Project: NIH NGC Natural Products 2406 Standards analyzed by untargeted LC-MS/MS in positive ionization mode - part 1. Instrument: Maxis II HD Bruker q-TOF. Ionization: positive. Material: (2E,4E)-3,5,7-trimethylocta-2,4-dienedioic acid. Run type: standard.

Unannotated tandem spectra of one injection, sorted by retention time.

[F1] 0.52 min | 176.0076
<pre>
76.9977 | 18
77.9940 | 4
86.0024 | 31
88.9357 | 2
88.9867 | 2
94.9806 | 2
95.0078 | 100
96.0077 | 3
97.9946 | 8
98.9469 | 2
98.9865 | 3
99.0045 | 3
104.0138 | 29
105.0077 | 7
107.0015 | 10
107.0679 | 4
109.9851 | 5
116.0028 | 22
116.1466 | 2
120.9607 | 6
124.9951 | 3
125.0126 | 3
129.0030 | 2
146.0064 | 26
146.1160 | 2
</pre>

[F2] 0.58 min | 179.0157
<pre>
94.9630 | 5
95.0090 | 10
98.0582 | 7
101.0033 | 100
102.0072 | 12
110.0112 | 16
140.0098 | 10
143.0090 | 6
159.0046 | 8
</pre>

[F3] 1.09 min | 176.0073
<pre>
72.9909 | 7
76.9985 | 25
79.0217 | 4
85.9036 | 4
86.0036 | 60
86.9906 | 5
89.0177 | 4
92.9845 | 4
94.8783 | 2
95.0083 | 100
104.0139 | 46
106.9826 | 3
107.0015 | 14
116.0047 | 18
120.9667 | 6
125.0117 | 3
146.0051 | 7
</pre>

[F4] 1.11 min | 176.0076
<pre>
76.9984 | 24
79.9683 | 4
81.9953 | 6
86.0027 | 59
86.9935 | 27
95.0096 | 100
95.9986 | 23
102.9513 | 7
104.0129 | 13
105.0094 | 4
107.0036 | 11
116.0055 | 59
116.0741 | 7
116.9994 | 8
125.0102 | 13
125.1607 | 3
146.0089 | 4
</pre>

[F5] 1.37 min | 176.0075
<pre>
72.9894 | 14
77.9853 | 24
79.0200 | 9
86.0026 | 48
86.9957 | 40
87.9661 | 6
94.8969 | 6
95.0078 | 100
95.9738 | 7
95.9955 | 9
97.9940 | 7
104.0147 | 8
106.9996 | 18
107.0369 | 11
107.1345 | 9
107.9921 | 9
116.0040 | 46
136.9600 | 13
137.0047 | 15
146.0075 | 27
</pre>

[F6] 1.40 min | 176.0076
<pre>
76.9971 | 19
85.9070 | 6
85.9484 | 9
86.0018 | 41
86.9959 | 22
87.8876 | 3
88.9654 | 4
95.0083 | 100
95.9974 | 8
104.0144 | 57
105.0148 | 6
107.0018 | 18
116.0050 | 61
120.9549 | 7
125.0099 | 14
127.8987 | 3
134.9792 | 3
146.0143 | 11
152.9899 | 4
</pre>

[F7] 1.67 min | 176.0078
<pre>
79.0202 | 13
86.0033 | 20
87.0020 | 20
92.9780 | 6
95.0085 | 100
95.9946 | 15
97.0034 | 5
99.1015 | 7
102.9473 | 9
104.0142 | 33
107.0013 | 5
107.0189 | 5
108.0119 | 8
109.9865 | 6
116.0074 | 43
116.9934 | 6
118.0610 | 6
118.9428 | 4
125.0108 | 22
137.0004 | 12
146.0081 | 30
147.0031 | 4
156.9840 | 5
</pre>

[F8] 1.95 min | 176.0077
<pre>
76.9757 | 5
76.9976 | 14
77.9882 | 5
79.0189 | 3
86.0029 | 29
86.9938 | 15
95.0093 | 100
95.0579 | 5
95.9938 | 6
96.0138 | 5
98.0002 | 4
104.0136 | 27
105.0137 | 8
106.9986 | 9
108.9911 | 3
116.0054 | 31
125.0107 | 16
125.1669 | 3
126.0108 | 8
128.0937 | 2
132.0216 | 5
137.0056 | 6
146.0092 | 12
</pre>

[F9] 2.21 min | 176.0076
<pre>
73.9321 | 4
76.9986 | 15
77.9852 | 7
81.9974 | 5
84.9650 | 4
86.0021 | 37
86.1026 | 2
86.9906 | 3
87.9577 | 2
95.0083 | 100
96.0031 | 5
97.0022 | 2
100.9796 | 3
104.0119 | 20
107.0750 | 3
116.0047 | 16
125.0091 | 6
137.0000 | 7
138.0066 | 4
146.0039 | 11
173.9583 | 4
</pre>

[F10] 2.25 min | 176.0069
<pre>
75.0931 | 4
75.9135 | 5
76.9962 | 12
78.0608 | 2
79.0255 | 4
86.0024 | 19
86.0251 | 1
86.9607 | 2
86.9912 | 7
87.9886 | 4
92.9258 | 3
95.0085 | 100
95.9970 | 7
104.0142 | 33
105.0117 | 5
107.0018 | 7
108.9961 | 4
116.0056 | 25
118.9465 | 2
125.0101 | 10
137.1582 | 3
146.0061 | 5
</pre>

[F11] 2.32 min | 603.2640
<pre>
171.0337 | 3
189.0424 | 2
209.0465 | 7
227.0573 | 27
228.0648 | 2
245.0686 | 67
246.0735 | 5
263.0786 | 61
264.0841 | 4
265.0843 | 2
281.0880 | 4
415.1632 | 100
416.1686 | 12
433.1699 | 4
</pre>

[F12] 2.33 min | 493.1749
<pre>
85.0657 | 3
123.0565 | 2
151.9985 | 2
153.0293 | 3
159.0272 | 3
165.0188 | 2
169.0537 | 2
171.0342 | 11
189.0400 | 5
195.0587 | 2
196.9983 | 2
201.0535 | 3
205.1579 | 2
209.0475 | 25
219.0832 | 2
227.0581 | 40
228.0646 | 8
241.1406 | 2
245.0678 | 94
246.0327 | 3
246.0712 | 10
247.0611 | 2
263.0780 | 56
265.0796 | 2
281.0957 | 2
305.0644 | 2
305.1131 | 3
305.1429 | 5
323.0765 | 4
346.0612 | 2
350.0949 | 3
415.1647 | 100
416.1314 | 2
416.1690 | 14
433.1716 | 4
434.1939 | 2
</pre>

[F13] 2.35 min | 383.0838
<pre>
153.0210 | 11
159.0019 | 13
171.0565 | 12
173.0471 | 6
181.0547 | 11
189.0440 | 94
197.0337 | 10
207.0488 | 9
225.0980 | 7
227.0585 | 35
245.0703 | 100
247.0666 | 9
263.0810 | 37
292.0942 | 5
305.0838 | 27
306.0776 | 8
323.0740 | 9
329.1701 | 6
</pre>

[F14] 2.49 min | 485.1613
<pre>
71.0445 | 3
85.0297 | 5
117.0368 | 5
127.1121 | 3
129.0072 | 2
134.0247 | 3
134.9794 | 10
145.0278 | 50
146.0304 | 7
147.0464 | 4
147.0656 | 3
149.0602 | 9
161.0561 | 2
162.0637 | 3
171.0026 | 3
177.0547 | 100
178.0569 | 16
197.0803 | 2
203.0353 | 2
205.0573 | 2
207.0712 | 7
225.0763 | 2
243.0903 | 15
251.0590 | 5
269.0674 | 15
273.1237 | 2
285.0845 | 9
287.0806 | 12
303.0937 | 8
317.1342 | 2
329.0738 | 11
330.0752 | 5
339.1028 | 4
377.0651 | 2
388.1231 | 4
450.2914 | 3
</pre>

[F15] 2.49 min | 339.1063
<pre>
97.0279 | 6
116.9989 | 9
117.0341 | 9
122.0945 | 9
140.0686 | 9
145.0285 | 49
149.0631 | 6
150.0714 | 7
172.0798 | 8
177.0540 | 100
186.0612 | 11
263.7413 | 7
288.0931 | 10
300.2798 | 10
</pre>

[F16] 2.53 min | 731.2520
<pre>
79.0209 | 4
84.9502 | 6
85.0299 | 7
117.0305 | 5
129.0550 | 4
135.0445 | 5
138.0510 | 7
143.0804 | 5
145.0290 | 11
149.0542 | 11
150.0625 | 5
165.0943 | 3
176.9305 | 5
177.0554 | 100
178.0599 | 11
178.1279 | 4
187.1145 | 6
191.1791 | 5
193.0856 | 3
210.0894 | 6
250.0558 | 7
259.0847 | 6
262.1098 | 4
268.1045 | 4
287.0341 | 4
287.0904 | 6
297.0943 | 5
305.1121 | 4
339.1089 | 16
345.0952 | 3
447.2698 | 3
461.1273 | 5
651.1042 | 3
658.1062 | 4
699.0963 | 4
715.2247 | 3
</pre>

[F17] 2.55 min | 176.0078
<pre>
76.9842 | 4
76.9979 | 10
86.0023 | 42
86.9914 | 7
88.0683 | 3
94.9370 | 4
95.0096 | 100
96.0053 | 16
98.0011 | 4
101.9810 | 2
102.9494 | 2
103.9716 | 3
104.0149 | 29
107.0017 | 13
108.9973 | 6
109.9795 | 5
116.0045 | 19
116.9952 | 6
117.9367 | 1
117.9997 | 4
125.0113 | 5
136.9554 | 2
137.0014 | 3
137.1355 | 3
146.0087 | 9
</pre>

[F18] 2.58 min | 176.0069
<pre>
76.9969 | 25
85.9639 | 4
86.0041 | 43
86.9934 | 19
87.9975 | 7
90.0044 | 4
91.9752 | 3
95.0086 | 100
95.9990 | 3
97.0029 | 6
100.9356 | 2
101.1168 | 4
102.9570 | 3
103.9766 | 3
104.0136 | 35
105.0176 | 7
116.0050 | 23
125.0087 | 4
134.9779 | 2
146.0064 | 10
</pre>

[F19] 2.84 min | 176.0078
<pre>
72.9906 | 3
74.9727 | 2
76.9973 | 11
77.9869 | 5
86.0030 | 42
86.9927 | 8
90.1051 | 1
95.0094 | 100
95.9999 | 7
100.0791 | 3
104.0137 | 29
106.9726 | 1
106.9995 | 9
107.1262 | 3
107.8723 | 1
107.9893 | 5
116.0051 | 22
117.0009 | 3
118.0017 | 3
125.0065 | 2
129.0091 | 4
137.0038 | 2
146.0051 | 5
</pre>

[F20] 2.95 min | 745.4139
<pre>
79.0203 | 97
81.0703 | 12
99.0818 | 10
121.0994 | 15
125.0935 | 12
131.0841 | 8
133.0992 | 10
151.1102 | 10
159.1170 | 10
161.1332 | 10
165.1250 | 17
171.1140 | 10
173.1321 | 22
175.1100 | 16
177.1255 | 10
189.1209 | 8
191.1457 | 11
203.1449 | 9
217.1604 | 9
219.1383 | 8
223.1466 | 9
257.1805 | 8
285.1870 | 20
301.2173 | 12
309.2192 | 16
319.2253 | 12
325.2184 | 20
327.2303 | 20
337.2377 | 18
353.2483 | 9
433.3136 | 14
451.3199 | 58
452.3242 | 14
469.3331 | 63
487.3452 | 100
488.3475 | 32
</pre>

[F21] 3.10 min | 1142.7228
<pre>
95.0867 | 4
97.0983 | 4
113.0958 | 36
123.0800 | 12
136.0884 | 4
141.0903 | 4
149.0912 | 7
150.0953 | 6
159.1179 | 4
163.1127 | 7
167.1055 | 10
179.1268 | 3
185.1188 | 4
186.1182 | 3
199.1081 | 3
237.1655 | 4
257.1924 | 4
263.1718 | 3
293.1887 | 4
313.2235 | 4
325.2166 | 5
335.2172 | 5
389.2309 | 6
432.3044 | 4
449.3020 | 8
467.3180 | 17
468.3133 | 4
484.3485 | 4
485.3251 | 55
486.3198 | 8
486.3510 | 12
503.3341 | 100
504.3418 | 32
505.3560 | 4
580.3825 | 34
581.3847 | 7
</pre>

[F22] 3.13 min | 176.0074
<pre>
72.9942 | 2
74.9783 | 2
76.9981 | 6
77.9880 | 8
78.9919 | 2
79.9821 | 2
85.9411 | 2
86.0025 | 28
86.9948 | 4
90.0050 | 2
95.0088 | 100
95.9961 | 1
99.0016 | 2
100.0203 | 2
103.9862 | 2
104.0126 | 16
106.9980 | 2
107.9880 | 1
109.9873 | 2
116.0059 | 11
120.9600 | 1
125.0087 | 1
146.0079 | 2
</pre>

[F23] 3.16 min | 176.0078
<pre>
76.9983 | 4
78.0121 | 4
86.0032 | 39
86.9923 | 12
95.0088 | 100
96.0031 | 15
99.0039 | 1
99.0679 | 1
102.9521 | 2
104.0143 | 33
107.0019 | 2
107.1348 | 3
116.0051 | 28
118.0014 | 4
120.1121 | 2
125.0078 | 5
145.9032 | 2
146.0027 | 2
</pre>

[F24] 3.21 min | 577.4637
<pre>
73.9071 | 4
81.0692 | 26
83.0873 | 9
95.0825 | 20
97.1006 | 7
109.1009 | 27
111.1172 | 8
121.1022 | 16
123.1160 | 7
133.1011 | 5
137.1333 | 11
139.1101 | 4
149.1263 | 6
150.1016 | 5
155.1414 | 4
161.1290 | 4
163.1148 | 7
169.1125 | 7
191.1054 | 11
193.1945 | 19
205.1953 | 4
211.2053 | 100
212.2075 | 5
213.1142 | 5
217.1970 | 28
224.1697 | 5
235.2060 | 15
253.2135 | 7
271.2233 | 31
279.2343 | 10
289.2407 | 5
301.2091 | 6
407.2497 | 6
506.3452 | 7
542.3591 | 5
559.3298 | 5
</pre>

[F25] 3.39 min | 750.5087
<pre>
83.0837 | 2
95.0824 | 1
97.1011 | 2
123.0432 | 58
124.0474 | 4
137.0595 | 2
149.0593 | 42
150.0621 | 3
151.0708 | 1
163.0748 | 40
164.0760 | 3
165.0931 | 2
165.1630 | 2
177.0883 | 5
178.0919 | 2
179.1067 | 2
191.1057 | 2
193.1179 | 2
247.1622 | 1
289.1567 | 2
289.2158 | 100
290.2201 | 17
307.2262 | 16
308.2286 | 2
349.2372 | 7
350.2457 | 2
367.2477 | 23
368.2554 | 4
384.2755 | 3
465.2187 | 2
</pre>

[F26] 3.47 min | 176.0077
<pre>
76.9982 | 11
78.0708 | 1
81.0313 | 3
86.0030 | 38
86.9943 | 11
94.8662 | 1
94.9888 | 7
95.0088 | 100
95.0916 | 2
96.0093 | 2
96.9952 | 4
97.9932 | 5
104.0137 | 32
107.0018 | 10
107.9892 | 5
109.0208 | 3
116.0062 | 23
118.9933 | 6
125.0102 | 10
145.9868 | 2
146.0086 | 3
152.9899 | 4
</pre>

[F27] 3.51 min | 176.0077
<pre>
76.9828 | 5
76.9970 | 12
77.9865 | 10
78.9917 | 5
86.0028 | 54
86.0942 | 4
86.9890 | 21
87.9258 | 4
95.0086 | 100
96.0026 | 8
98.9856 | 4
102.9507 | 6
104.0138 | 32
106.9971 | 3
116.0045 | 35
116.1024 | 4
117.0028 | 9
117.9991 | 4
124.9905 | 3
125.0113 | 16
136.9541 | 3
146.0063 | 4
</pre>

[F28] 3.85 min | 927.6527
<pre>
306.1215 | 1
317.1786 | 23
318.1815 | 8
335.1896 | 100
336.1949 | 16
337.1933 | 3
353.2005 | 37
354.2029 | 6
355.2016 | 1
613.4156 | 8
614.4150 | 1
631.3457 | 1
631.4258 | 32
632.4268 | 6
633.4315 | 1
</pre>

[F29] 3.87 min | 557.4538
<pre>
81.0697 | 5
95.0859 | 17
97.1042 | 5
105.0676 | 4
119.0837 | 5
123.1150 | 7
131.0895 | 7
132.0787 | 5
133.0952 | 5
143.0766 | 5
145.0985 | 6
157.1065 | 7
161.1329 | 16
187.1475 | 5
202.1262 | 6
205.0834 | 7
221.2310 | 6
231.1355 | 6
232.2064 | 5
235.1603 | 4
241.1977 | 4
245.2163 | 4
249.1885 | 4
291.2399 | 12
352.2645 | 5
388.3334 | 6
406.2465 | 4
415.3609 | 4
427.3672 | 4
429.1837 | 6
459.3453 | 5
467.3301 | 4
521.4412 | 15
522.4427 | 6
539.4512 | 14
557.4581 | 100
</pre>

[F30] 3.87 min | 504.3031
<pre>
86.0966 | 8
97.1026 | 12
98.0968 | 24
103.0568 | 9
112.0763 | 7
120.0821 | 37
121.0806 | 6
131.0434 | 9
134.0945 | 12
137.0989 | 13
146.0947 | 7
153.1357 | 12
174.1069 | 7
177.0580 | 9
177.0798 | 8
187.0643 | 12
195.1448 | 9
204.1727 | 100
216.1736 | 13
218.1870 | 16
222.1401 | 6
223.0306 | 7
234.1494 | 8
258.2193 | 7
279.2128 | 9
301.2672 | 34
303.2771 | 7
327.2534 | 7
329.2666 | 9
348.1574 | 6
357.2481 | 17
387.3320 | 9
433.3423 | 8
469.3495 | 6
488.3153 | 13
504.3058 | 78
</pre>

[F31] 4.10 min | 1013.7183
<pre>
97.0953 | 10
109.1007 | 73
121.1013 | 11
123.1150 | 11
132.0919 | 11
133.1018 | 18
145.1034 | 17
151.1128 | 14
157.1021 | 38
161.1356 | 18
169.1198 | 13
171.1156 | 14
175.1147 | 9
183.1156 | 9
187.1314 | 15
191.1447 | 17
197.1357 | 10
199.1525 | 9
211.1471 | 22
212.1612 | 8
215.1402 | 17
215.1788 | 14
217.1912 | 9
241.1941 | 20
241.7985 | 10
243.1761 | 8
243.2084 | 12
255.2106 | 17
267.2091 | 31
268.2118 | 18
285.2208 | 100
286.2249 | 17
287.2241 | 8
303.2314 | 57
529.3362 | 9
560.2132 | 12
</pre>

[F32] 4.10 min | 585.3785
<pre>
93.0713 | 19
95.0859 | 13
103.0385 | 16
107.0846 | 45
109.1005 | 32
119.0855 | 23
121.0890 | 11
127.1144 | 39
129.0815 | 14
131.0788 | 26
135.1138 | 20
145.1005 | 36
147.1134 | 23
149.1347 | 19
157.1015 | 15
159.1166 | 31
161.1356 | 21
173.1377 | 49
177.1193 | 15
181.1253 | 9
183.1148 | 21
187.1361 | 10
191.1394 | 24
195.1378 | 16
197.1313 | 23
211.1480 | 20
215.1416 | 13
225.1677 | 29
239.1929 | 11
243.1727 | 14
255.2059 | 23
267.2095 | 46
285.2234 | 91
303.2301 | 100
304.2439 | 17
434.1513 | 13
</pre>

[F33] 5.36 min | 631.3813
<pre>
140.9834 | 4
154.9969 | 5
157.0154 | 11
165.0204 | 7
167.0013 | 8
169.0197 | 4
174.9913 | 6
177.0214 | 5
179.0372 | 6
181.0183 | 4
182.9997 | 5
183.0302 | 11
185.0143 | 7
189.0064 | 14
191.0036 | 7
196.9813 | 3
197.0442 | 4
202.0028 | 3
202.9991 | 7
203.0221 | 5
209.0091 | 8
211.0207 | 6
213.0268 | 3
217.0276 | 3
227.0248 | 8
237.0420 | 4
239.0607 | 3
333.1337 | 5
335.1061 | 5
335.1521 | 100
336.1547 | 9
337.1501 | 12
353.1237 | 7
353.1624 | 52
354.1679 | 12
355.1625 | 8
</pre>

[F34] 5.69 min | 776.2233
<pre>
73.0459 | 39
91.0571 | 26
149.0425 | 11
167.0557 | 10
207.0306 | 8
223.0643 | 55
224.0578 | 6
225.0414 | 78
226.0398 | 9
227.0446 | 7
265.0139 | 7
266.9985 | 27
281.0525 | 32
282.0453 | 9
283.0314 | 20
285.0105 | 62
286.0133 | 17
287.0011 | 10
297.0839 | 9
299.0620 | 85
300.0643 | 31
303.0187 | 8
341.0189 | 11
355.0705 | 100
356.0736 | 15
357.0717 | 6
359.0313 | 31
360.0179 | 10
361.0309 | 9
371.1048 | 66
372.1065 | 19
415.0329 | 8
429.0884 | 29
430.0883 | 24
445.1248 | 27
446.1250 | 7
</pre>

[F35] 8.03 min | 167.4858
<pre>
85.9933 | 20
90.9955 | 18
93.9933 | 18
100.0011 | 76
100.9997 | 30
101.9763 | 19
101.9955 | 98
102.9678 | 34
108.0150 | 100
109.0080 | 56
124.9906 | 27
128.9431 | 24
137.0110 | 12
138.0185 | 48
</pre>

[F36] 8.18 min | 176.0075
<pre>
76.9980 | 16
77.9855 | 7
79.0205 | 7
86.0022 | 50
86.9932 | 14
87.9097 | 2
95.0084 | 100
95.0642 | 2
95.1339 | 3
96.0041 | 4
97.0066 | 12
97.9930 | 6
100.0189 | 3
100.9814 | 2
102.9529 | 1
104.0140 | 44
104.1096 | 1
107.0008 | 6
108.9953 | 2
116.0061 | 34
119.9131 | 2
120.0004 | 2
120.9664 | 3
129.0074 | 3
146.0049 | 2
152.9862 | 2
</pre>

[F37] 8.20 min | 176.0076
<pre>
69.9788 | 3
72.9370 | 4
76.9954 | 13
85.9546 | 4
86.0033 | 47
86.9918 | 10
87.9282 | 5
94.9849 | 6
95.0087 | 100
95.0962 | 2
96.0004 | 5
102.9540 | 2
104.0131 | 41
107.0024 | 6
109.9870 | 2
110.9795 | 2
113.0221 | 3
116.0046 | 17
117.9987 | 2
125.0103 | 9
134.9787 | 2
146.0055 | 9
170.9932 | 1
</pre>

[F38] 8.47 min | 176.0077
<pre>
72.9888 | 4
76.9976 | 16
77.9913 | 5
78.9949 | 4
86.0025 | 45
86.9135 | 3
86.9931 | 20
89.9263 | 3
94.9807 | 3
95.0094 | 100
95.9980 | 17
96.8719 | 2
97.9558 | 1
98.9985 | 4
99.9847 | 2
104.0141 | 19
105.0070 | 4
107.0013 | 11
107.0953 | 3
107.9881 | 3
109.9894 | 5
116.0045 | 15
117.9985 | 4
118.9933 | 4
125.0101 | 10
136.9982 | 3
146.0090 | 2
</pre>
